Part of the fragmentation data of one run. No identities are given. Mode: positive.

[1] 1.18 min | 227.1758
strong (>30%): 114.0900 117.9820 227.1778
medium (5-30%): 95.0832 118.0814 123.1177 151.0726 161.9720 164.9470 167.0688 179.0422 181.9466 186.9599 191.0558 192.0082 193.8120 198.9682 210.1982

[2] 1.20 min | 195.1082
strong (>30%): 135.0536 136.0732
medium (5-30%): 91.0560 97.9869 123.9688 124.0241 124.0706 134.9668 136.9449 137.0683 154.0745 154.0918 155.0834 166.9865 176.9829 180.9606 183.9669

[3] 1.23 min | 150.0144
strong (>30%): 105.0721 128.0195 132.0072 150.0145

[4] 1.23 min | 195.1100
strong (>30%): 135.0535 136.0741 154.0858 157.0288
medium (5-30%): 136.0457 137.0730

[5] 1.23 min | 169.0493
strong (>30%): 84.9557 124.0552 140.9963 144.9990 146.0282 148.0215 148.0371 149.0382 150.9674 169.0484
medium (5-30%): 148.9727 149.9623

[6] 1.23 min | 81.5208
strong (>30%): 79.0184

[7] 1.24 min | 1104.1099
strong (>30%): 183.1002
medium (5-30%): 135.0431 180.0922 181.1052 182.0727 183.9345 184.1018 185.0800 229.7746 266.9081 431.9846 675.3414 705.7203 814.7957 828.6840 868.3959 872.7502 882.9683 902.4471 920.8285 943.9938 968.0535 977.8430 1040.9929 1086.6718
weak (<5%): 405.4011

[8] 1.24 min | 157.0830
strong (>30%): 116.9731 133.0260 133.9774 157.0867
medium (5-30%): 139.1603

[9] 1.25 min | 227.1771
strong (>30%): 76.1064 82.0732 100.1128 114.0910 115.0985 116.0050 137.0754 138.9305 158.9989 161.9416 169.0826 202.9520 204.9716 209.1651 227.1732
medium (5-30%): 115.0836 116.0671 131.9684 158.9638 166.9609 180.9367 181.9815 184.9671 186.0825 208.0010 209.1873 210.0483

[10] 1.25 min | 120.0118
strong (>30%): 97.0305 114.5316 120.0107
medium (5-30%): 108.5354 109.0374

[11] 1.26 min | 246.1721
strong (>30%): 132.1010 133.0307 135.0540 136.0591 136.0678 136.0753 199.1057 205.1054 207.1327 217.0789 224.9883 241.0772 246.1699
medium (5-30%): 92.9810 197.2383 198.0771 199.8445 200.9538 209.0636

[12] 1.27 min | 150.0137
strong (>30%): 100.9842 116.0777 122.0166 123.9642 128.0191 132.0034 133.0443 139.0311 143.9923 146.0281 150.0165
medium (5-30%): 95.0675 95.0831

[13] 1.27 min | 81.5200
strong (>30%): 79.0180

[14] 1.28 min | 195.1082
strong (>30%): 135.0505 136.0726 137.0744 149.1255 154.9892 170.9651 174.9750 176.9986
medium (5-30%): 136.1384 152.9458 154.0818 182.0940 182.1477

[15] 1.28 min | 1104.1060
strong (>30%): 183.0996 184.0962
medium (5-30%): 90.0320 139.8437 141.0647 167.1971 181.0919 182.0852 183.1825 185.0987 185.1177 576.8279 581.0007 656.3525 688.7414 735.6445 894.4579 895.4991 943.9838 944.9702 1005.9345 1005.9786 1009.9631 1027.0690
weak (<5%): 667.0039 1012.6638

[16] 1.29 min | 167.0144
strong (>30%): 84.9666 125.9853 126.9896 143.9977 149.0322
medium (5-30%): 94.0618 128.1622 144.9749 149.9548 162.0097

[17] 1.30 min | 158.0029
strong (>30%): 97.9671 106.9930 120.0235 122.9742 124.0484 124.9718 138.9562 141.9520 142.0942

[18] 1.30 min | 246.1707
strong (>30%): 135.0507 136.0714 137.1707 185.0880 187.0984 246.1721
medium (5-30%): 136.0526 201.0241

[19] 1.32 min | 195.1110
strong (>30%): 135.0544 136.0412 136.0725
medium (5-30%): 82.0264 102.9667 126.0346 132.1033 134.0098 139.0033 141.1548 154.0796

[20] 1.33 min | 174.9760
strong (>30%): 160.0792 174.9754
medium (5-30%): 100.9544 106.9891 114.0894 116.0243 137.9244 141.9972 146.0596 152.0496 156.9578 158.0050 158.0275 159.0040

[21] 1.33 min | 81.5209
strong (>30%): 79.0165

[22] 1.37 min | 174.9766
strong (>30%): 128.9426 130.0108 135.0593 152.0494 156.9615 157.9623 157.9973 158.9612 160.0765 166.0266
medium (5-30%): 83.9322 114.0999 171.8741

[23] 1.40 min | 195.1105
strong (>30%): 136.0723 158.9796 176.9830
medium (5-30%): 135.0547 152.9595 154.0820 166.0447 193.1978 195.1100

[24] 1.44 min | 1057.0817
strong (>30%): 943.9856
medium (5-30%): 132.1077 133.0971 136.0728 153.0664 383.9557 523.9727 773.8899 880.2453 899.3007 924.8094 944.0914 944.9838 945.9811 949.3604 949.5040 955.1998 966.5497 982.8864 1038.8949
weak (<5%): 137.0683 713.6621 883.0740 926.1829 944.8032 947.0970 947.3113 956.9586 981.9015

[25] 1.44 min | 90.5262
strong (>30%): 79.0172 80.0337 88.0239
medium (5-30%): 87.8824 88.1100

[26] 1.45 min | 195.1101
strong (>30%): 135.0548 136.0732 195.1138
medium (5-30%): 82.0245 83.0254 137.0729 147.9862 154.0843 154.9471 176.9722

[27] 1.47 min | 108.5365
strong (>30%): 97.5134 98.5114 106.4978
medium (5-30%): 97.7665 97.8097

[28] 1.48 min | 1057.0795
strong (>30%): 943.9899
medium (5-30%): 114.1063 135.0547 136.0733 137.0730 223.1096 340.2520 430.1553 500.5267 585.5259 609.5857 713.9069 738.7934 785.7592 806.6918 832.2776 903.4033 908.7854 926.6798 938.7246 944.9924 945.9717 946.0145 946.3816 947.0547 947.2016 947.6240 963.3685 970.9578 1000.7443 1021.9453 1034.8928
weak (<5%): 805.8504 832.8916 919.8510 957.9315

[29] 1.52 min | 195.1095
strong (>30%): 136.0745 182.9727
medium (5-30%): 135.0520 152.9532 154.0859 161.0543

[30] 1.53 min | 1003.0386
strong (>30%): 943.9866
medium (5-30%): 98.9142 410.6956 506.8151 648.7668 676.2917 700.5141 806.7642 844.8548 866.7836 866.8305 911.1479 918.1072 945.0259 945.2915
weak (<5%): 379.3977

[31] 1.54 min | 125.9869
strong (>30%): 84.9600 97.0068 106.0384
medium (5-30%): 99.0152 102.9684

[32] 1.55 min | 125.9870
strong (>30%): 84.9588 103.0270 107.0855 118.0077 124.0018 124.0506 125.9862
medium (5-30%): 114.8637

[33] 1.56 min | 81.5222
strong (>30%): 79.0179

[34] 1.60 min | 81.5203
strong (>30%): 79.0176
medium (5-30%): 79.1111 79.7954
weak (<5%): 79.1377

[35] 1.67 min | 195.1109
strong (>30%): 135.0553 136.0722 173.1095
medium (5-30%): 95.0850 137.0801 176.9854
weak (<5%): 161.0543

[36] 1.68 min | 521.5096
strong (>30%): 275.9247 432.3026 441.8284 442.5059 507.4932 507.9981
medium (5-30%): 219.0493 255.1193 265.3083 267.0248 291.1919 354.7924 421.9569 428.3913 480.0103 498.4949 498.5349 518.9993
weak (<5%): 490.4458

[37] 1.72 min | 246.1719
strong (>30%): 135.0083 135.0542 136.0719 210.1460 222.1510 224.0443 246.1708
medium (5-30%): 138.0690 139.9473 142.0230 149.8818 150.9942 153.0565 195.1098 196.9113 203.9135 217.0757 224.9313 227.9571 232.1017 240.1021 242.7225

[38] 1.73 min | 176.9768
strong (>30%): 109.0664 116.9708 125.0028 136.0733 136.0897 146.9621 150.0158 154.0399 158.0031
medium (5-30%): 128.9538 132.0025 135.9366 152.9975 158.9687 159.9632

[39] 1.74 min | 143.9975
strong (>30%): 84.9592 104.0045 122.0259 124.9740 125.9854 132.0164 143.9997
medium (5-30%): 111.9075

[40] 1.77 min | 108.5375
strong (>30%): 96.0067 98.0106 98.9461

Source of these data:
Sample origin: Homo sapiens
Mass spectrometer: maXis
Extract: ethanol-water (1:1)
Material: hand skin swab
Clinical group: healthy
Method: C18 reverse phase, ESI positive, maXis
Study: Trace detection of skin molecules on objects Volunteers 1-11 MS/MS Data
